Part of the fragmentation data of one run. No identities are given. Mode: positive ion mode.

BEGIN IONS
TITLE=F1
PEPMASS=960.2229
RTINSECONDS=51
338.8942 18
339.1815 479
340.1862 180
341.1996 527
342.2022 84
343.2129 54
344.1753 21
357.1957 92
622.0283 30
644.0104 999
645.0184 94
END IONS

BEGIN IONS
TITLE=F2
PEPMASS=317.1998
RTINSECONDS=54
93.0374 251
105.0394 763
107.0548 469
109.0707 306
119.0564 999
131.0585 615
133.0741 611
143.0591 358
145.0750 815
149.0694 448
157.0766 567
159.0927 562
161.0716 401
161.1060 247
169.0776 352
171.0935 410
173.1108 396
199.1285 300
END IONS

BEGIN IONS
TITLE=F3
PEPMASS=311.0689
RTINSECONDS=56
92.0171 139
108.0142 308
109.0174 20
127.0222 27
141.0275 28
154.0373 112
155.0441 65
155.9866 397
156.0524 999
156.9902 29
157.0554 60
157.9835 20
173.0354 77
218.0039 100
230.0636 51
245.0873 145
246.0918 17
311.0691 213
END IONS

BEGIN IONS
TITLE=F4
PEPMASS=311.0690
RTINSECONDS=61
92.0169 188
108.0143 371
109.0176 30
126.0381 15
127.0220 29
141.0281 39
154.0367 117
155.0439 70
155.9871 334
156.0526 999
156.9904 17
157.0239 19
157.0554 58
173.0359 95
218.0042 74
230.0616 45
245.0869 118
311.0691 160
END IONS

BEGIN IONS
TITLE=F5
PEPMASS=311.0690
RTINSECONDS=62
92.0172 165
93.0214 23
108.0142 444
109.0180 24
127.0240 26
141.0268 32
154.0373 106
155.0437 54
155.9874 366
156.0526 999
156.9915 30
157.0250 29
157.0548 50
173.0359 90
218.0036 89
230.0621 31
245.0866 136
311.0693 163
END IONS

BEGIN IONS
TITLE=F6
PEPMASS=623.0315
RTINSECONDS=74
289.9292 51
290.9139 36
331.9437 101
351.9505 59
353.9464 38
393.9630 175
413.9701 105
415.9643 114
455.9811 150
457.9790 49
475.9892 171
477.9849 306
478.9825 37
540.0035 808
541.0049 94
558.0148 274
623.0316 999
END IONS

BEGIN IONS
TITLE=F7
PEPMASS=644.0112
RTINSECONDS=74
188.8938 53
323.1891 48
325.2035 262
326.2013 67
327.2196 720
328.2261 173
329.1443 51
341.1996 390
343.2101 60
388.8755 56
442.8684 50
455.9712 68
582.0208 124
602.0231 452
622.0413 66
637.9698 142
640.9957 67
644.0097 999
END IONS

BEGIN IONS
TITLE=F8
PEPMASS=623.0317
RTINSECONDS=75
289.9290 55
331.9421 83
351.9505 62
373.9558 36
393.9637 185
413.9706 131
415.9653 103
455.9816 142
457.9802 54
475.9896 176
477.9855 290
540.0035 804
541.0069 85
558.0149 254
623.0315 999
END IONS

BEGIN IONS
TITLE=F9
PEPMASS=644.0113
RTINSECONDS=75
325.1991 137
326.2036 58
327.2165 478
328.2192 133
339.1794 77
341.1972 161
342.2019 61
343.2176 65
602.0236 367
603.0327 63
617.9615 57
622.0261 151
637.9596 54
644.0101 999
END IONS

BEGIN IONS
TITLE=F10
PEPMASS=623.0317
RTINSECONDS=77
289.9300 58
331.9433 92
351.9503 70
353.9472 39
373.9555 39
393.9620 190
413.9707 122
415.9669 110
455.9825 167
457.9796 54
475.9897 196
477.9858 317
478.9830 36
540.0040 844
541.0073 106
558.0140 269
559.0178 36
623.0323 999
END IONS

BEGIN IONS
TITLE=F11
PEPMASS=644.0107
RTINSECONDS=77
325.2038 487
326.2095 108
327.2202 484
328.2262 104
339.1869 109
341.1985 317
343.2116 66
345.2290 57
355.1784 57
388.1829 55
478.8033 58
518.0042 85
602.0224 579
603.0312 82
644.0093 999
END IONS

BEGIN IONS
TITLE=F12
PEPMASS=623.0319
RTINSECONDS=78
289.9299 61
331.9435 103
351.9496 66
353.9469 38
373.9562 36
393.9637 160
395.9589 36
413.9699 125
415.9656 123
455.9823 144
457.9785 46
475.9891 182
477.9852 296
478.9846 41
540.0037 845
541.0057 94
558.0142 276
623.0314 999
END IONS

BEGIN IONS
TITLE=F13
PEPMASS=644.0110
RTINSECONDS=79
325.2012 286
326.2143 78
327.2180 454
328.2176 181
339.1843 78
340.1783 61
341.1980 237
342.2016 92
343.1784 80
357.1586 56
455.9720 52
491.9576 54
502.7975 50
602.0190 524
603.0364 83
622.0298 73
637.9755 58
644.0102 999
END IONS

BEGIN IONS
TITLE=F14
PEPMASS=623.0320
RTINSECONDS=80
289.9301 56
331.9442 110
351.9510 69
393.9635 171
413.9710 116
415.9667 101
455.9828 160
457.9786 53
475.9897 177
477.9852 308
540.0040 819
541.0067 82
558.0159 256
623.0318 999
END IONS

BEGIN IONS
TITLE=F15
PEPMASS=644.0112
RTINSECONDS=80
325.2016 401
326.2091 93
327.2162 720
328.2154 66
329.2027 50
329.2282 64
339.1815 191
341.1986 226
342.2060 99
343.2119 135
394.7504 44
539.9948 58
582.0203 85
602.0214 554
603.0172 113
622.0341 149
637.9796 58
644.0092 999
END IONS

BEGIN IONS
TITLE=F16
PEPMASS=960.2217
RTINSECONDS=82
132.9608 17
216.9049 17
325.2048 29
336.0729 25
337.1726 28
339.1840 636
340.1844 97
341.2002 729
342.1990 131
343.2110 126
357.1948 64
358.1967 50
622.0297 41
644.0123 999
645.0121 98
750.7009 22
END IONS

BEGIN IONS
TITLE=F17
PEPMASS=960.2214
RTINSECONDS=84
226.9353 34
325.2060 21
336.0693 22
337.1689 32
339.1813 729
340.1876 192
341.1985 588
342.2010 107
343.1710 20
343.2140 104
345.2281 27
357.1981 119
358.2009 48
622.0292 27
644.0103 999
645.0168 121
646.0152 20
END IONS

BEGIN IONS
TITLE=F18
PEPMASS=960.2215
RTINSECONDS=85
323.2076 18
325.2030 20
336.0721 29
337.1701 22
339.1416 18
339.1821 597
340.1869 127
341.1970 519
342.2021 145
343.1707 28
343.2086 60
357.1944 115
644.0109 999
645.0156 109
798.6298 18
END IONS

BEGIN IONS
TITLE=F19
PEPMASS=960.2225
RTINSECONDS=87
90.9426 28
226.9328 22
326.2080 27
327.2210 25
338.0832 23
339.1828 712
340.1866 132
341.1981 911
342.2024 146
343.2118 100
357.1960 151
359.2005 21
622.0314 26
644.0103 999
645.0130 213
646.0187 24
END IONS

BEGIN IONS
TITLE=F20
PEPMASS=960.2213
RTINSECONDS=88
158.9398 20
337.1668 38
339.1830 718
340.1866 120
341.1982 701
342.2036 110
343.1778 22
343.2143 84
357.1927 86
471.4226 20
563.1687 21
622.0269 35
644.0106 999
645.0140 201
646.0156 25
END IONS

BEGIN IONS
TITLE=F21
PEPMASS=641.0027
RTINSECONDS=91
323.1869 301
325.2024 999
326.2056 300
327.1836 146
327.2172 879
328.2234 108
338.7087 82
339.1857 464
340.1891 96
341.1990 340
475.9877 83
480.8083 104
516.8009 80
540.0087 84
602.0233 775
603.0232 148
637.9577 91
641.0024 84
END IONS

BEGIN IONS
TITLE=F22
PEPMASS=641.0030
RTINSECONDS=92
319.1351 130
323.1898 233
325.1634 120
325.2025 722
326.1966 107
327.2191 999
328.2226 197
339.1854 298
340.1856 137
341.1999 946
342.2011 155
602.0222 887
603.0323 99
622.0268 155
623.0338 94
END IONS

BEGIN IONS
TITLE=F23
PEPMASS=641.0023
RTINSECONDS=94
323.1860 123
325.2037 850
326.2054 98
327.2196 999
328.2314 83
329.2004 59
339.1835 325
341.2074 112
342.1971 70
343.2112 83
357.1961 80
397.1386 69
533.4174 60
540.0001 83
541.0241 65
582.0137 63
602.0233 794
640.9993 128
END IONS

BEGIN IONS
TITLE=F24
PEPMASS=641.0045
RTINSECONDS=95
309.1526 128
318.8642 107
323.1897 404
324.1891 104
325.2027 868
326.2054 361
327.1720 132
327.2185 999
328.2282 179
339.1810 582
340.1830 351
341.1998 351
357.1963 169
366.8721 137
602.0212 959
603.0215 187
622.0279 147
640.9980 104
END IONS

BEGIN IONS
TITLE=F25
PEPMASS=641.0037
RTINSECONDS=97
323.1859 170
325.2046 743
326.2064 90
327.1493 123
327.2171 999
328.2189 232
339.1844 555
340.1846 122
341.1975 338
342.2016 107
366.8751 94
528.9503 99
602.0207 803
603.0275 134
622.0292 260
637.9697 108
END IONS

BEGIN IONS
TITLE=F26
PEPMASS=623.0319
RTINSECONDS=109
287.9341 36
289.9295 50
331.9437 99
351.9517 78
393.9632 201
413.9697 136
415.9659 114
455.9818 173
457.9794 55
475.9898 207
477.9850 343
478.9848 40
540.0038 858
541.0068 94
558.0154 278
559.0189 38
623.0321 999
END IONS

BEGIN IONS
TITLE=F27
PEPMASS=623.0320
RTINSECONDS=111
269.9226 36
289.9310 49
331.9436 87
333.9391 37
351.9507 68
353.9460 39
393.9630 187
413.9712 110
415.9655 114
455.9830 162
457.9767 49
475.9912 174
477.9855 308
478.9834 37
540.0032 825
541.0070 88
558.0148 283
623.0315 999
END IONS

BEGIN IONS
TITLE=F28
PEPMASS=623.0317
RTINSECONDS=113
289.9291 57
331.9427 92
351.9507 66
393.9627 169
395.9602 37
413.9698 120
415.9653 111
455.9826 164
457.9785 53
475.9898 160
477.9849 314
540.0038 845
541.0062 98
558.0140 268
623.0319 999
END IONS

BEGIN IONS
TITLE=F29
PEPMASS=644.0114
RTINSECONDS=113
325.2043 502
326.2064 82
327.2163 466
328.2184 126
329.2282 47
339.1844 199
341.1959 200
342.2035 75
345.2325 51
440.8366 52
477.9775 44
582.0216 45
586.5662 42
602.0209 387
603.0194 74
622.0322 52
644.0104 999
END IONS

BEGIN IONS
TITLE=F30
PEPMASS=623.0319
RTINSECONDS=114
269.9210 39
289.9301 57
290.9141 37
331.9431 100
351.9508 75
353.9459 39
393.9627 181
395.9616 40
413.9700 127
415.9659 105
455.9814 167
457.9786 58
475.9905 198
477.9849 312
540.0041 842
541.0060 92
558.0152 258
623.0314 999
END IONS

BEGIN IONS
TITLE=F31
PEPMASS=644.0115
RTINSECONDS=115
293.1299 60
325.2022 518
326.2021 85
327.2199 592
328.2266 128
339.1843 159
341.1998 255
351.9566 50
387.1661 52
455.9709 54
482.2920 51
482.8255 50
517.9933 66
582.0092 77
602.0199 397
622.0281 126
623.0286 54
644.0133 999
END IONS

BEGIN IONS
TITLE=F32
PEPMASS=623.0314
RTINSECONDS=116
289.9312 55
331.9440 92
351.9484 66
353.9460 39
393.9621 182
395.9578 41
413.9698 112
415.9656 106
455.9825 165
457.9794 54
475.9885 181
477.9847 307
540.0032 834
541.0063 90
558.0143 267
623.0317 999
END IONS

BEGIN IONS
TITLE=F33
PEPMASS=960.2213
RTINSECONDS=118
219.9068 21
325.2029 25
327.2108 25
337.1681 34
339.1834 563
340.1865 243
341.1997 610
342.2036 132
343.2098 88
357.1960 169
622.0330 32
644.0114 999
645.0129 197
645.9992 38
END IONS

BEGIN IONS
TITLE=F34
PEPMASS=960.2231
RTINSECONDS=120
325.2102 24
339.1430 19
339.1837 594
340.1856 90
341.1982 430
342.2040 109
343.2102 43
344.2131 24
357.1919 100
358.2018 22
622.0247 17
643.9127 22
644.0105 999
645.0084 120
646.0233 26
END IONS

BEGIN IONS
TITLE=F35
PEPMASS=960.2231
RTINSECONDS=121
339.1825 556
340.1885 122
341.1978 545
342.2030 117
343.2127 85
345.1982 15
357.1950 85
622.0297 36
644.0112 999
645.0140 202
646.0125 15
END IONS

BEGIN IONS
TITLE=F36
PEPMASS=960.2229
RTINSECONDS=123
325.2047 27
327.1817 19
339.0868 27
339.1825 629
340.1874 142
341.1982 614
342.1992 107
343.2120 37
344.2153 27
345.2235 22
357.1935 155
622.0347 43
623.0300 23
644.0123 999
645.0111 179
END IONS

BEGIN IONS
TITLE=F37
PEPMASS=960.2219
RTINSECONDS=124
132.9597 14
336.0754 15
339.1827 740
340.1855 98
341.1975 560
342.1990 135
343.2127 70
357.1949 140
622.0391 21
644.0112 999
645.0113 139
738.3351 14
END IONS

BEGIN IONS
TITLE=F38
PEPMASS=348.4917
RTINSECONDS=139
149.1051 540
177.0689 999
187.1264 622
206.9120 581
219.0817 540
223.1289 639
230.8741 770
288.9652 590
300.8829 672
END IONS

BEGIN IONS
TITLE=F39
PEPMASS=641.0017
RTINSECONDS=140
130.9738 90
323.1848 308
325.2023 842
326.2074 211
327.2171 839
329.2227 112
339.1859 517
341.1990 271
342.1999 97
474.4851 81
519.0168 95
527.8134 84
602.0210 999
603.0211 90
622.0169 130
641.0031 242
END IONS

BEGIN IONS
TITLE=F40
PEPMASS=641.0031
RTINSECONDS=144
274.9073 86
323.1893 75
324.1976 75
325.2038 644
326.2076 230
327.2199 999
328.2226 147
339.1834 331
341.1990 410
343.2122 76
357.1876 119
374.1779 71
522.8105 87
602.0237 540
603.0330 84
604.0374 77
622.0256 115
641.0029 103
END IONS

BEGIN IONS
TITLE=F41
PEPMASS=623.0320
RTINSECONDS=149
289.9295 51
329.9459 34
331.9433 102
351.9514 70
373.9564 41
393.9630 208
395.9598 39
413.9713 132
415.9654 131
455.9826 169
457.9772 45
475.9892 192
477.9860 331
478.9842 40
540.0040 875
541.0065 103
558.0156 266
623.0319 999
END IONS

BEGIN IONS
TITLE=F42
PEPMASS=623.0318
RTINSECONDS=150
269.9231 38
289.9307 57
331.9440 92
351.9496 66
393.9634 191
395.9597 37
413.9697 110
415.9659 100
455.9821 156
457.9781 60
475.9890 164
477.9855 299
478.9859 38
540.0036 831
541.0069 97
558.0149 250
623.0321 999
END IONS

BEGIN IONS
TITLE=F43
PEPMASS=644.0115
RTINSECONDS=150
325.1474 48
325.2058 289
327.2181 528
328.2232 171
328.8975 50
329.1638 70
329.2358 78
339.1817 100
341.1976 148
343.2154 76
350.0931 73
398.8925 52
518.0068 77
539.9965 47
584.0193 64
602.0195 402
603.0267 52
644.0112 999
END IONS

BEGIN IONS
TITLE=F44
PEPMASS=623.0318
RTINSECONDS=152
125.9641 36
269.9218 36
289.9291 59
290.9135 40
331.9433 106
333.9370 36
351.9492 65
393.9631 186
413.9702 116
415.9657 109
455.9825 170
457.9794 55
475.9910 194
477.9850 333
540.0043 855
541.0079 95
558.0144 266
623.0323 999
END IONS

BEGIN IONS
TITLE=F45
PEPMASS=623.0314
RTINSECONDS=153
287.9338 36
289.9315 55
331.9418 99
351.9503 67
353.9448 40
373.9548 40
393.9629 176
413.9698 116
415.9651 112
455.9821 164
457.9785 51
475.9888 188
477.9855 334
478.9809 37
540.0035 824
541.0057 95
558.0150 287
623.0312 999
END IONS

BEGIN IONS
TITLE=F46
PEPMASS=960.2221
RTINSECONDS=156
325.2115 19
337.1623 20
339.1830 635
340.1898 108
341.1970 585
342.2002 105
343.2108 61
344.2237 22
345.2344 20
357.1906 119
644.0120 999
645.0168 110
646.0203 25
END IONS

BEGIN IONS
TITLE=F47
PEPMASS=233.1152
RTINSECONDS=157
91.0215 364
105.0389 230
115.0259 136
117.0411 317
129.0429 131
141.0444 128
155.0616 215
178.0561 312
190.0572 249
191.0645 774
192.0714 196
202.0585 160
203.0655 766
204.0730 587
205.0811 543
217.0834 372
218.0906 999
233.1145 706
END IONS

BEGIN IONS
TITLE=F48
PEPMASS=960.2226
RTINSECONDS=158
226.9317 36
339.1828 519
340.1847 62
341.1979 538
342.1991 134
343.2191 40
357.1927 106
398.8308 27
622.0264 45
644.0106 999
645.0188 134
646.0111 24
END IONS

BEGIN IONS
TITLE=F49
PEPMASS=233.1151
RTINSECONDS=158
91.0219 323
105.0390 286
115.0254 101
117.0412 237
129.0427 126
155.0611 249
178.0562 268
179.0619 130
190.0572 162
191.0648 662
192.0714 155
203.0656 767
204.0728 556
205.0803 481
217.0828 364
218.0900 999
219.0946 137
233.1152 619
END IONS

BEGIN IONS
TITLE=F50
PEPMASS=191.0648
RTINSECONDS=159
91.0218 10
107.0188 11
115.0272 27
117.0406 9
132.8999 24
135.0166 15
152.0343 24
153.0406 10
162.0196 9
163.0310 9
165.0464 307
166.0504 23
176.0428 28
178.0553 84
179.0624 10
189.0493 460
191.0647 999
END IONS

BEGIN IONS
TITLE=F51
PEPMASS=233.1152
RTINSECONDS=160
91.0218 394
105.0393 233
117.0411 289
129.0411 107
141.0448 106
155.0612 183
178.0549 254
190.0567 155
191.0644 636
192.0708 138
202.0589 146
203.0657 660
204.0733 608
205.0812 394
217.0826 335
218.0902 999
219.0929 143
233.1150 544
END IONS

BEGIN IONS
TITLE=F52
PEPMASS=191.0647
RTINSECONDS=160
84.9263 25
91.0217 36
114.8870 16
115.0245 50
132.9046 30
133.0739 18
135.0186 29
164.0490 14
165.0466 345
166.0533 33
176.0361 29
178.0544 52
189.0485 446
191.0650 999
END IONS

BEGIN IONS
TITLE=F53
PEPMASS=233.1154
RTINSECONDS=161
91.0213 430
105.0386 273
115.0239 168
117.0406 253
129.0422 128
155.0602 269
178.0559 216
190.0568 152
191.0650 696
192.0707 235
202.0590 130
203.0650 796
204.0730 646
205.0807 475
216.0727 166
217.0824 391
218.0903 999
233.1144 545
END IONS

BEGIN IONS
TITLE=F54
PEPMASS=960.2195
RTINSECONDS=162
226.9318 29
328.2171 25
337.1743 33
339.1833 707
340.1850 153
341.2000 579
342.2004 98
343.2006 39
357.1950 77
358.2008 53
586.8548 27
614.7194 28
622.0285 44
644.0126 999
645.0116 162
END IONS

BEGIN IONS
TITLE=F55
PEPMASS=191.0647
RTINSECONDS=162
84.9287 48
107.0180 67
132.9003 62
135.0218 43
149.9973 38
165.0467 281
178.0533 69
178.9446 37
189.0472 361
191.0643 999
END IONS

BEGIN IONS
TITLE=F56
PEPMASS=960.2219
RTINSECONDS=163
251.1128 18
325.2047 21
337.1625 21
339.1822 506
340.1852 131
341.1991 353
342.1981 102
343.2154 89
357.1955 92
358.1964 21
622.0319 21
643.9127 29
644.0121 999
645.0184 129
END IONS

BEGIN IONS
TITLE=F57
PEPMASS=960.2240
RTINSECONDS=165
226.9319 33
339.1821 668
340.1856 133
341.1973 644
342.2030 168
343.2122 107
344.2135 28
345.2347 50
357.1964 75
358.2007 26
550.8698 23
622.0220 46
644.0106 999
645.0146 181
END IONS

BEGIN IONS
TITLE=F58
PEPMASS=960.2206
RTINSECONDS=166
339.1819 452
340.1877 164
341.1973 556
342.2025 77
343.2044 35
357.1960 44
358.2135 25
644.0110 999
645.0165 126
646.0349 35
END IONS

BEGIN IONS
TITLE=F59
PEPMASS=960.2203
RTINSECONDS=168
80.9121 26
266.1798 25
339.1815 617
340.1840 118
341.1996 606
342.2038 102
343.2115 35
357.1957 87
358.1891 20
644.0135 999
645.0148 170
646.0132 24
702.7170 20
END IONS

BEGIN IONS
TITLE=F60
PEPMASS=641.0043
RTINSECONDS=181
323.1866 255
324.0728 999
325.2039 737
326.2054 359
327.2197 886
328.2205 213
339.1859 300
340.1758 147
341.1960 371
343.2152 179
427.1994 114
437.1202 118
520.5325 140
602.0257 814
622.0261 387
623.0296 123
END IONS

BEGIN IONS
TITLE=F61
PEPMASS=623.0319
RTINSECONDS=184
269.9223 43
289.9290 49
291.9258 38
331.9431 97
351.9494 68
353.9463 38
393.9637 190
413.9695 106
415.9657 107
455.9824 145
457.9808 55
475.9894 181
477.9846 322
478.9824 42
540.0043 851
541.0068 84
558.0154 252
623.0317 999
END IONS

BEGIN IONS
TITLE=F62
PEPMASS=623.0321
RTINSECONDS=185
289.9306 50
290.9139 40
329.9478 41
331.9429 104
351.9508 65
393.9636 199
395.9589 40
413.9707 109
415.9658 110
455.9826 162
457.9780 48
475.9897 188
477.9851 290
478.9834 38
540.0043 856
541.0078 92
558.0154 283
623.0318 999
END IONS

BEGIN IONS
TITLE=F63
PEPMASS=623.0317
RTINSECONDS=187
269.9223 39
289.9306 50
331.9437 101
351.9502 67
393.9626 178
413.9706 99
415.9656 105
455.9829 150
457.9769 50
475.9896 173
477.9849 306
540.0037 803
541.0071 86
558.0148 267
623.0317 999
END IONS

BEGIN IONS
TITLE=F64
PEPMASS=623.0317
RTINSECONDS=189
269.9223 39
289.9302 64
331.9434 98
351.9505 61
353.9440 46
393.9630 169
395.9593 36
413.9700 96
415.9652 121
455.9830 155
457.9783 52
475.9890 175
477.9847 313
478.9835 38
540.0035 825
541.0056 93
558.0154 288
623.0317 999
END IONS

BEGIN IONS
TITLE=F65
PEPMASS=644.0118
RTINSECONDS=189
218.8869 55
323.1931 56
325.2012 172
326.2058 74
327.2177 715
328.2241 235
339.1814 214
340.0983 73
341.0954 54
341.1970 278
343.2188 56
453.8701 54
602.0207 262
622.0227 67
644.0120 999
END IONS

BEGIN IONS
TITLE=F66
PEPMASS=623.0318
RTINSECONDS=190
269.9233 37
289.9301 54
329.9471 36
331.9426 105
351.9510 77
393.9630 185
395.9598 42
413.9706 118
415.9659 102
455.9829 155
457.9786 63
475.9902 175
477.9854 303
478.9848 39
540.0036 852
541.0051 89
558.0150 244
623.0318 999
END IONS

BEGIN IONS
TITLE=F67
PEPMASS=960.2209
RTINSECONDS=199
226.9343 26
337.1632 35
339.1835 749
340.1871 124
341.1968 624
342.1982 106
343.2135 90
344.2081 37
357.1946 84
358.1912 49
361.2243 28
644.0119 999
645.0104 155
END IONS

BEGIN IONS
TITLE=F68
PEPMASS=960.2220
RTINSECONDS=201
158.9416 32
336.9684 29
337.1653 28
339.1835 709
340.1836 155
341.1974 444
342.1681 30
342.2039 133
343.2133 87
345.2230 27
357.1941 83
380.9003 27
644.0129 999
645.0170 123
END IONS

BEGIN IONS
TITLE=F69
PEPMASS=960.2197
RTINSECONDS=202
226.9326 45
337.1631 40
339.1836 618
340.1909 110
341.1982 593
342.2019 119
343.2111 75
357.1959 127
358.2015 24
644.0100 999
645.0155 138
647.0064 33
769.1630 26
END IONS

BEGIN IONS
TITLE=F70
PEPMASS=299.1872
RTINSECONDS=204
84.9254 30
105.0399 44
107.0553 28
119.0554 29
123.0524 24
145.0732 28
157.0768 55
158.9007 28
159.0928 38
173.0746 26
173.1109 26
183.0916 45
184.0898 111
187.1290 33
212.0866 112
268.0825 999
269.0868 198
286.1022 29
END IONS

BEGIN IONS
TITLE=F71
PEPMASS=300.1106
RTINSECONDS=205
184.0909 57
212.0875 109
213.0916 16
268.0820 999
269.0855 145
270.0880 17
286.0932 38
END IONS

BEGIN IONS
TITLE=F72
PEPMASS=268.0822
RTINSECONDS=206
129.0452 7
130.9762 8
145.0740 7
156.0564 28
159.0929 7
183.0800 8
184.0909 604
185.0943 84
186.9335 6
194.0748 8
196.0924 28
197.1001 7
212.0878 520
213.0917 62
240.0822 11
268.0818 999
END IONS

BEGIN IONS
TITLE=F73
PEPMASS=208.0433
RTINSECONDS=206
70.9463 200
84.9270 404
102.9394 183
105.0000 210
107.0217 173
147.9749 173
148.0585 190
176.9578 253
184.0927 999
END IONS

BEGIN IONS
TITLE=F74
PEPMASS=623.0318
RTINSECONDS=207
289.9295 52
322.0938 936
323.0975 175
331.9439 80
351.9513 66
353.9465 37
393.9638 140
413.9700 107
415.9660 99
455.9833 140
457.9782 43
475.9907 168
477.9846 271
540.0039 791
541.0068 91
558.0147 227
623.0323 999
END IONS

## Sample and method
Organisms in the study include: Sarcophyton glaucum, Sarcophyton trocheliophorum
Mass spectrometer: maXis
Study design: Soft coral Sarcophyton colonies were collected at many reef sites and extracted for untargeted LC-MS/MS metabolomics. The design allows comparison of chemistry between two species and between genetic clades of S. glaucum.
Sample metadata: method: C18 reverse phase, ESI positive, maXis
Data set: Sarcophyton coral samples from Palau
Repository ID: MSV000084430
